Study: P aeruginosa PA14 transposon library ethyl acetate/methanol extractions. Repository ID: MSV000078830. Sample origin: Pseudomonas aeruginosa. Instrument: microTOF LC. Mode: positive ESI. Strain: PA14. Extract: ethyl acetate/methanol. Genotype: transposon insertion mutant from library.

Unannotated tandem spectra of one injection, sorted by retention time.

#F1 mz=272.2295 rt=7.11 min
mz:118.0649 ab:9
mz:130.0668 ab:12
mz:159.0736 ab:100
mz:160.0763 ab:50
mz:161.0765 ab:23
mz:162.0569 ab:11
mz:168.0840 ab:12
mz:170.9721 ab:8
mz:172.0800 ab:84
mz:174.0950 ab:20
mz:175.0679 ab:11
mz:184.0793 ab:73
mz:185.0907 ab:14
mz:186.0810 ab:18
mz:190.0895 ab:11
mz:199.1051 ab:9
mz:224.0343 ab:11
mz:270.1913 ab:85

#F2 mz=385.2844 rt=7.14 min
mz:102.0170 ab:30
mz:118.9779 ab:7
mz:160.9997 ab:52
mz:162.0000 ab:5
mz:273.1247 ab:100
mz:274.1280 ab:20
mz:275.1217 ab:10

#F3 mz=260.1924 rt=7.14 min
mz:104.0533 ab:5
mz:130.0740 ab:19
mz:133.0569 ab:14
mz:146.0651 ab:15
mz:147.0684 ab:15
mz:158.0651 ab:6
mz:159.0725 ab:12
mz:160.0830 ab:7
mz:161.0845 ab:6
mz:162.0487 ab:5
mz:175.0687 ab:100
mz:176.0670 ab:20
mz:186.0682 ab:26
mz:188.0732 ab:52
mz:189.0801 ab:14
mz:190.0806 ab:4
mz:201.0886 ab:5
mz:214.1659 ab:8
mz:258.1540 ab:18

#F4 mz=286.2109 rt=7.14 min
mz:129.0655 ab:8
mz:146.0615 ab:13
mz:147.0708 ab:33
mz:148.0826 ab:16
mz:158.0620 ab:7
mz:159.0743 ab:14
mz:160.0507 ab:7
mz:161.0603 ab:8
mz:162.0568 ab:11
mz:171.1054 ab:7
mz:172.0840 ab:13
mz:173.0832 ab:8
mz:174.0592 ab:14
mz:174.9474 ab:6
mz:175.0666 ab:100
mz:176.0684 ab:6
mz:183.0807 ab:6
mz:185.0871 ab:7
mz:186.0582 ab:72
mz:187.0619 ab:29
mz:187.1655 ab:9
mz:188.0766 ab:30
mz:189.0836 ab:18
mz:198.0989 ab:5
mz:199.1002 ab:8
mz:200.0765 ab:15
mz:201.0795 ab:6
mz:202.0927 ab:14
mz:212.2486 ab:8
mz:214.0912 ab:5
mz:215.1090 ab:7
mz:227.0976 ab:8
mz:260.2108 ab:9
mz:270.1930 ab:7
mz:284.1710 ab:7

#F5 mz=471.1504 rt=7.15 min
mz:116.0581 ab:9
mz:128.1547 ab:6
mz:172.1223 ab:43
mz:173.1237 ab:13
mz:174.1201 ab:11
mz:197.9733 ab:5
mz:200.0415 ab:4
mz:352.2749 ab:5
mz:410.1408 ab:4
mz:468.4325 ab:10
mz:469.3872 ab:100

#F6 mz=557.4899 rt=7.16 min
mz:162.9994 ab:47
mz:178.0616 ab:43
mz:256.1346 ab:43
mz:270.2800 ab:51
mz:270.9406 ab:45
mz:273.1695 ab:65
mz:274.1501 ab:45
mz:288.1866 ab:33
mz:302.1663 ab:43
mz:303.1754 ab:41
mz:320.1887 ab:39
mz:355.0680 ab:39
mz:410.2957 ab:39
mz:526.5316 ab:47
mz:554.3788 ab:37
mz:554.8533 ab:100
mz:555.4515 ab:49

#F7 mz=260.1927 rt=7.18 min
mz:130.0741 ab:5
mz:146.0695 ab:11
mz:147.0728 ab:10
mz:159.0674 ab:20
mz:160.0831 ab:6
mz:172.0824 ab:10
mz:173.0788 ab:5
mz:174.1042 ab:7
mz:175.0681 ab:100
mz:176.0731 ab:12
mz:186.0558 ab:7
mz:186.1228 ab:4
mz:188.0719 ab:16
mz:189.0802 ab:14
mz:190.0827 ab:6
mz:200.0776 ab:6
mz:202.0751 ab:5
mz:232.2173 ab:4
mz:242.1611 ab:6
mz:258.1552 ab:18

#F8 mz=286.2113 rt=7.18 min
mz:119.0922 ab:5
mz:133.0569 ab:5
mz:146.0667 ab:18
mz:156.0841 ab:8
mz:159.0769 ab:20
mz:160.0734 ab:9
mz:161.0523 ab:7
mz:162.0596 ab:14
mz:174.0613 ab:12
mz:175.0670 ab:100
mz:176.0723 ab:24
mz:177.0764 ab:7
mz:183.0722 ab:5
mz:184.0869 ab:6
mz:186.0597 ab:88
mz:187.0649 ab:12
mz:188.0746 ab:58
mz:189.0778 ab:14
mz:191.8600 ab:5
mz:198.0900 ab:9
mz:199.2400 ab:5
mz:201.0751 ab:9
mz:202.0915 ab:9
mz:203.1003 ab:6
mz:215.0998 ab:4
mz:226.1286 ab:8
mz:238.1310 ab:6
mz:270.1859 ab:8
mz:284.1986 ab:11
mz:284.3152 ab:6

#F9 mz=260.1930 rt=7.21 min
mz:104.0531 ab:10
mz:133.0640 ab:5
mz:146.0644 ab:20
mz:147.0728 ab:17
mz:156.0837 ab:5
mz:159.0692 ab:27
mz:160.0423 ab:7
mz:162.0566 ab:13
mz:163.0642 ab:8
mz:174.0643 ab:8
mz:175.0676 ab:100
mz:176.0723 ab:18
mz:184.0995 ab:8
mz:186.0824 ab:5
mz:188.0724 ab:35
mz:193.8778 ab:7
mz:258.1602 ab:6

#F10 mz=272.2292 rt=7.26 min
mz:147.0652 ab:22
mz:158.0975 ab:13
mz:159.0765 ab:72
mz:160.0792 ab:20
mz:168.0861 ab:26
mz:172.0841 ab:69
mz:173.0875 ab:14
mz:175.0722 ab:36
mz:176.0773 ab:11
mz:183.0639 ab:20
mz:184.0807 ab:100
mz:185.0845 ab:54
mz:186.0816 ab:15
mz:187.0961 ab:11
mz:240.8242 ab:18
mz:270.1902 ab:85
mz:270.3225 ab:12

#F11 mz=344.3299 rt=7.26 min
mz:116.0789 ab:11
mz:162.0571 ab:14
mz:188.0739 ab:14
mz:190.0371 ab:14
mz:200.0689 ab:15
mz:301.2590 ab:10
mz:328.2715 ab:100
mz:329.2743 ab:43
mz:330.2820 ab:11
mz:330.3747 ab:17
mz:331.2790 ab:10
mz:341.3080 ab:15
mz:342.2507 ab:19
mz:342.7462 ab:14

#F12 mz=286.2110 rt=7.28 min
mz:130.0737 ab:8
mz:133.0492 ab:8
mz:146.0660 ab:31
mz:147.0712 ab:10
mz:158.0647 ab:19
mz:159.0718 ab:24
mz:160.0825 ab:8
mz:162.0482 ab:7
mz:168.0917 ab:10
mz:174.0524 ab:9
mz:175.0686 ab:90
mz:176.0694 ab:13
mz:181.0848 ab:8
mz:184.0821 ab:10
mz:186.0602 ab:100
mz:187.0601 ab:9
mz:188.0744 ab:68
mz:189.0776 ab:6
mz:190.9070 ab:6
mz:198.1002 ab:29
mz:199.0864 ab:8
mz:200.0914 ab:9
mz:201.0762 ab:8
mz:202.0907 ab:15
mz:204.1001 ab:5
mz:212.1180 ab:6
mz:227.1258 ab:8
mz:230.1135 ab:8
mz:240.1509 ab:6
mz:270.1898 ab:7

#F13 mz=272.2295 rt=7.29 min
mz:158.0647 ab:11
mz:159.0768 ab:44
mz:160.0788 ab:30
mz:172.0801 ab:65
mz:173.1052 ab:13
mz:174.0860 ab:13
mz:175.0632 ab:13
mz:176.0849 ab:11
mz:184.0806 ab:64
mz:185.0779 ab:12
mz:186.0891 ab:28
mz:189.0883 ab:11
mz:198.1073 ab:18
mz:212.1291 ab:12
mz:270.1896 ab:100

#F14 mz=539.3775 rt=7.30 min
mz:107.9708 ab:14
mz:258.1577 ab:9
mz:288.2251 ab:11
mz:299.2033 ab:9
mz:300.1523 ab:8
mz:314.2166 ab:8
mz:379.2096 ab:12
mz:385.1535 ab:9
mz:441.2189 ab:22
mz:496.3767 ab:11
mz:497.2732 ab:100
mz:498.2731 ab:25
mz:499.3181 ab:9
mz:537.3884 ab:15

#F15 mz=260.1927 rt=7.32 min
mz:130.0659 ab:24
mz:133.0560 ab:11
mz:144.0452 ab:9
mz:146.0648 ab:65
mz:147.0704 ab:20
mz:158.0664 ab:9
mz:159.0696 ab:36
mz:160.0739 ab:9
mz:162.0639 ab:8
mz:171.0709 ab:11
mz:172.0812 ab:22
mz:175.0681 ab:100
mz:176.0683 ab:12
mz:177.0752 ab:19
mz:186.0863 ab:8
mz:188.0744 ab:14
mz:216.0998 ab:11
mz:258.1568 ab:19

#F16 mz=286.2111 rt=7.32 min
mz:94.0707 ab:8
mz:130.0732 ab:6
mz:144.0491 ab:11
mz:146.0670 ab:33
mz:147.0694 ab:17
mz:158.0641 ab:8
mz:159.0697 ab:16
mz:161.0512 ab:11
mz:162.0702 ab:7
mz:172.0782 ab:9
mz:174.0638 ab:16
mz:175.0677 ab:64
mz:184.0814 ab:7
mz:186.0613 ab:100
mz:187.0644 ab:9
mz:188.0733 ab:49
mz:189.0701 ab:9
mz:198.0927 ab:8
mz:199.0677 ab:9
mz:201.0783 ab:12
mz:202.0799 ab:12
mz:284.3307 ab:7

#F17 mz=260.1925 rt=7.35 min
mz:132.0880 ab:12
mz:146.0626 ab:19
mz:146.9058 ab:6
mz:147.0732 ab:20
mz:148.0747 ab:7
mz:159.0702 ab:18
mz:162.0533 ab:6
mz:172.0821 ab:6
mz:175.0653 ab:100
mz:176.0712 ab:20
mz:186.0651 ab:14
mz:187.0606 ab:9
mz:188.0732 ab:12
mz:189.0753 ab:7
mz:198.0986 ab:8
mz:200.1133 ab:7
mz:201.1245 ab:7
mz:202.1020 ab:8
mz:258.1556 ab:17

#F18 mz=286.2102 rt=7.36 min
mz:133.0567 ab:10
mz:146.0654 ab:10
mz:147.0681 ab:8
mz:148.0824 ab:9
mz:172.1019 ab:13
mz:174.0694 ab:8
mz:175.0670 ab:78
mz:176.0682 ab:21
mz:184.0775 ab:6
mz:186.0613 ab:100
mz:187.0679 ab:13
mz:188.0749 ab:27
mz:189.0886 ab:18
mz:198.0934 ab:9
mz:200.0773 ab:21
mz:201.0793 ab:9
mz:202.0872 ab:15
mz:226.1378 ab:7
mz:245.1355 ab:8
mz:270.1854 ab:10
mz:279.2817 ab:11

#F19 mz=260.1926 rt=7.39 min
mz:146.0641 ab:24
mz:147.0739 ab:15
mz:159.0657 ab:22
mz:162.0567 ab:13
mz:172.0738 ab:19
mz:175.0675 ab:100
mz:176.0768 ab:24
mz:177.0763 ab:12
mz:186.0910 ab:28
mz:187.0607 ab:9
mz:188.0734 ab:14
mz:189.0887 ab:8
mz:203.0729 ab:13
mz:214.1191 ab:14
mz:245.1158 ab:9
mz:258.1533 ab:9

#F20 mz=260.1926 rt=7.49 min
mz:130.0745 ab:9
mz:131.0723 ab:14
mz:133.0574 ab:9
mz:146.0656 ab:28
mz:147.0749 ab:13
mz:158.0657 ab:11
mz:159.0737 ab:23
mz:160.0755 ab:8
mz:175.0665 ab:100
mz:176.0728 ab:17
mz:177.0887 ab:10
mz:186.0994 ab:11
mz:187.0615 ab:11
mz:188.0765 ab:23
mz:202.1030 ab:13
mz:231.1411 ab:9
mz:258.1655 ab:9

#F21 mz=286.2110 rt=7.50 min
mz:117.0770 ab:12
mz:128.0614 ab:12
mz:133.0574 ab:8
mz:147.0717 ab:21
mz:159.0722 ab:10
mz:162.0655 ab:24
mz:174.0619 ab:10
mz:175.0711 ab:100
mz:185.0965 ab:15
mz:186.0584 ab:64
mz:187.0615 ab:14
mz:188.0742 ab:33
mz:190.0988 ab:8
mz:198.1031 ab:10
mz:201.0893 ab:10
mz:202.0955 ab:30
mz:211.1087 ab:11
mz:214.0920 ab:13
mz:217.1151 ab:11
mz:230.1923 ab:8

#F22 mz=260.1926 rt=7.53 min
mz:146.0663 ab:18
mz:147.0727 ab:33
mz:148.0751 ab:19
mz:160.0671 ab:15
mz:162.0651 ab:11
mz:175.0656 ab:100
mz:176.0719 ab:20
mz:177.8578 ab:15
mz:186.0749 ab:11
mz:188.0798 ab:26
mz:189.0804 ab:15
mz:202.0934 ab:12
mz:258.1895 ab:14

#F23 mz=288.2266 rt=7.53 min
mz:120.0471 ab:23
mz:146.0653 ab:32
mz:159.0736 ab:29
mz:162.0570 ab:19
mz:175.0638 ab:36
mz:176.0771 ab:34
mz:186.0595 ab:75
mz:187.0611 ab:31
mz:188.0734 ab:72
mz:189.0716 ab:30
mz:198.1039 ab:11
mz:200.0742 ab:16
mz:202.0844 ab:28
mz:212.1136 ab:15
mz:227.1460 ab:15
mz:240.1519 ab:14
mz:259.1532 ab:12
mz:285.3227 ab:12
mz:286.1865 ab:100

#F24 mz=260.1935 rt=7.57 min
mz:133.0569 ab:15
mz:146.0651 ab:8
mz:147.0728 ab:18
mz:159.0695 ab:10
mz:162.0649 ab:16
mz:172.0823 ab:12
mz:174.0791 ab:10
mz:175.0669 ab:100
mz:176.0730 ab:12
mz:177.0764 ab:11
mz:186.0596 ab:14
mz:188.0779 ab:22
mz:200.1095 ab:11
mz:258.1520 ab:18

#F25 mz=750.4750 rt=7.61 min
mz:217.1069 ab:19
mz:218.1116 ab:5
mz:219.1483 ab:6
mz:265.2014 ab:4
mz:272.2123 ab:4
mz:305.2329 ab:5
mz:317.0606 ab:4
mz:387.2349 ab:4
mz:584.1493 ab:9
mz:639.2812 ab:7
mz:653.3271 ab:6
mz:655.3848 ab:4
mz:669.2278 ab:11
mz:688.2430 ab:5
mz:693.3501 ab:12
mz:695.3608 ab:5
mz:709.3796 ab:100
mz:710.3839 ab:33
mz:711.3884 ab:47
mz:712.3764 ab:6
mz:726.1756 ab:9

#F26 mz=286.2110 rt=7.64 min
mz:134.0593 ab:18
mz:146.0735 ab:19
mz:175.0705 ab:87
mz:176.0778 ab:22
mz:186.0618 ab:100
mz:187.0618 ab:37
mz:188.0760 ab:98
mz:200.0730 ab:43
mz:202.0964 ab:36
mz:216.1303 ab:33
mz:254.1707 ab:20
mz:270.1936 ab:26
mz:284.1835 ab:20
mz:284.3399 ab:50

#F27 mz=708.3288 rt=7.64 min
mz:199.1599 ab:7
mz:219.1016 ab:5
mz:249.1654 ab:6
mz:265.0982 ab:7
mz:299.0331 ab:20
mz:301.0319 ab:10
mz:317.0441 ab:6
mz:334.0445 ab:6
mz:377.0558 ab:5
mz:393.0651 ab:6
mz:401.1563 ab:6
mz:409.0849 ab:7
mz:417.1259 ab:8
mz:431.1100 ab:6
mz:433.1323 ab:6
mz:434.4649 ab:7
mz:435.1428 ab:5
mz:445.0648 ab:7
mz:462.0736 ab:5
mz:463.0672 ab:5
mz:596.1511 ab:7
mz:614.1041 ab:7
mz:636.1600 ab:5
mz:637.1732 ab:5
mz:651.2141 ab:11
mz:652.2132 ab:11
mz:653.2077 ab:6
mz:667.2396 ab:100
mz:667.7973 ab:6
mz:668.2414 ab:48
mz:668.4069 ab:5
mz:668.7695 ab:5
mz:669.2505 ab:39
mz:670.2513 ab:15
mz:671.2447 ab:10
mz:685.2634 ab:5

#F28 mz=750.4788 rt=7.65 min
mz:187.0705 ab:5
mz:315.0556 ab:6
mz:331.1407 ab:7
mz:335.0495 ab:6
mz:353.2703 ab:6
mz:369.0902 ab:7
mz:447.1515 ab:6
mz:505.2184 ab:5
mz:521.2383 ab:5
mz:523.2047 ab:5
mz:632.4444 ab:6
mz:638.2195 ab:5
mz:653.3223 ab:9
mz:667.2439 ab:6
mz:671.2443 ab:5
mz:678.3477 ab:7
mz:693.3613 ab:9
mz:694.1099 ab:10
mz:695.3575 ab:6
mz:696.3715 ab:6
mz:697.3379 ab:6
mz:709.3832 ab:100
mz:710.3862 ab:41
mz:711.3887 ab:67
mz:712.3933 ab:44
mz:713.3860 ab:6

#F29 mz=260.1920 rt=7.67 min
mz:119.0722 ab:16
mz:146.0663 ab:34
mz:147.0694 ab:87
mz:158.0664 ab:18
mz:159.0739 ab:21
mz:174.1467 ab:16
mz:175.0679 ab:100
mz:176.0741 ab:12
mz:186.0971 ab:31
mz:188.0796 ab:34
mz:258.1604 ab:12

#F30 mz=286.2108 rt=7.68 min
mz:119.0791 ab:27
mz:146.0641 ab:23
mz:147.0661 ab:25
mz:172.0930 ab:18
mz:174.0626 ab:20
mz:175.0684 ab:47
mz:186.0617 ab:100
mz:187.0623 ab:50
mz:188.0765 ab:37
mz:189.0816 ab:20
mz:210.1013 ab:21
mz:214.1302 ab:23
mz:226.1207 ab:23
mz:269.8108 ab:23
mz:284.2058 ab:32

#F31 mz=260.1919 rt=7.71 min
mz:94.0778 ab:13
mz:144.0466 ab:11
mz:146.0656 ab:26
mz:147.0718 ab:28
mz:157.1055 ab:16
mz:159.0785 ab:51
mz:162.0606 ab:21
mz:174.0703 ab:15
mz:175.0652 ab:100
mz:176.0714 ab:13
mz:177.0685 ab:11
mz:186.0678 ab:30
mz:188.0694 ab:7
mz:201.0803 ab:12
mz:202.0939 ab:15
mz:205.0861 ab:15
mz:258.1900 ab:16

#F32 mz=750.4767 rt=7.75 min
mz:191.1458 ab:5
mz:192.0104 ab:5
mz:221.1817 ab:4
mz:271.0881 ab:4
mz:332.1497 ab:9
mz:345.1223 ab:4
mz:351.0923 ab:5
mz:385.2305 ab:5
mz:387.2165 ab:5
mz:388.2138 ab:5
mz:401.1935 ab:5
mz:433.1627 ab:6
mz:441.2203 ab:5
mz:522.2269 ab:6
mz:631.4468 ab:4
mz:653.3179 ab:7
mz:694.3650 ab:8
mz:695.3681 ab:9
mz:709.3859 ab:100
mz:710.3804 ab:34
mz:711.3758 ab:55
mz:712.3688 ab:6

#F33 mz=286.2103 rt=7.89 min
mz:80.9509 ab:26
mz:130.0661 ab:50
mz:146.0721 ab:31
mz:159.0706 ab:57
mz:174.0604 ab:35
mz:175.0977 ab:27
mz:176.0676 ab:50
mz:184.0730 ab:49
mz:186.0582 ab:100
mz:187.0674 ab:23
mz:188.0681 ab:65
mz:189.0704 ab:28
mz:200.0856 ab:25

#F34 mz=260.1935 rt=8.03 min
mz:92.0476 ab:27
mz:122.1289 ab:23
mz:146.0599 ab:19
mz:147.0863 ab:28
mz:159.0687 ab:57
mz:174.0634 ab:21
mz:175.0666 ab:100
mz:176.0753 ab:16
mz:186.0840 ab:16
mz:188.0762 ab:49
mz:199.9134 ab:16
mz:214.1266 ab:26
mz:258.1561 ab:19

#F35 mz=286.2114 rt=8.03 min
mz:130.0728 ab:36
mz:147.0724 ab:70
mz:158.0637 ab:31
mz:160.0775 ab:39
mz:172.0807 ab:39
mz:175.0675 ab:66
mz:176.0584 ab:58
mz:186.0589 ab:100
mz:188.0686 ab:48
mz:196.0748 ab:34
mz:198.0971 ab:31
mz:201.0596 ab:42
mz:270.1833 ab:55
mz:284.2062 ab:28

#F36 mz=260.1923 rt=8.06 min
mz:118.0753 ab:17
mz:144.0448 ab:24
mz:146.0637 ab:35
mz:147.0746 ab:35
mz:148.0735 ab:21
mz:159.0749 ab:25
mz:162.0669 ab:25
mz:173.0854 ab:20
mz:175.0666 ab:100
mz:176.0631 ab:38
mz:186.0881 ab:37
mz:188.0775 ab:36
mz:201.0776 ab:18
mz:204.1078 ab:18
mz:216.1084 ab:17

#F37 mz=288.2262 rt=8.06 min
mz:146.0599 ab:18
mz:148.0735 ab:13
mz:159.0669 ab:31
mz:162.0552 ab:20
mz:171.0704 ab:20
mz:172.0723 ab:15
mz:175.0655 ab:61
mz:176.0921 ab:10
mz:185.0940 ab:11
mz:186.0530 ab:52
mz:188.0719 ab:28
mz:189.0783 ab:23
mz:198.0970 ab:16
mz:200.0666 ab:38
mz:202.0867 ab:7
mz:226.1263 ab:11
mz:268.1857 ab:12
mz:268.2692 ab:12
mz:269.1155 ab:19
mz:270.1726 ab:16
mz:286.1847 ab:100

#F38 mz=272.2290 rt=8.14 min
mz:156.0903 ab:20
mz:159.0648 ab:33
mz:172.0753 ab:24
mz:184.0822 ab:45
mz:185.0865 ab:100
mz:186.0925 ab:37
mz:241.0982 ab:16
mz:270.1891 ab:98

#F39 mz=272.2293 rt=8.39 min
mz:117.0692 ab:22
mz:159.0710 ab:90
mz:160.0699 ab:50
mz:161.0839 ab:22
mz:168.0790 ab:46
mz:169.0929 ab:20
mz:172.0775 ab:31
mz:173.0910 ab:21
mz:175.0646 ab:45
mz:180.8702 ab:20
mz:181.0932 ab:20
mz:184.0818 ab:19
mz:185.0864 ab:90
mz:186.0937 ab:25
mz:188.0727 ab:28
mz:198.0981 ab:27
mz:208.1723 ab:22
mz:241.2384 ab:23
mz:243.8492 ab:22
mz:255.0635 ab:18
mz:270.1947 ab:100

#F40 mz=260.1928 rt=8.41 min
mz:133.0560 ab:16
mz:146.0642 ab:10
mz:159.1040 ab:13
mz:161.0454 ab:14
mz:163.0612 ab:8
mz:172.0792 ab:32
mz:173.0860 ab:16
mz:175.0686 ab:100
mz:176.0629 ab:11
mz:186.0773 ab:13
mz:188.0689 ab:17
mz:189.0789 ab:11
mz:202.0828 ab:12
mz:258.1476 ab:9
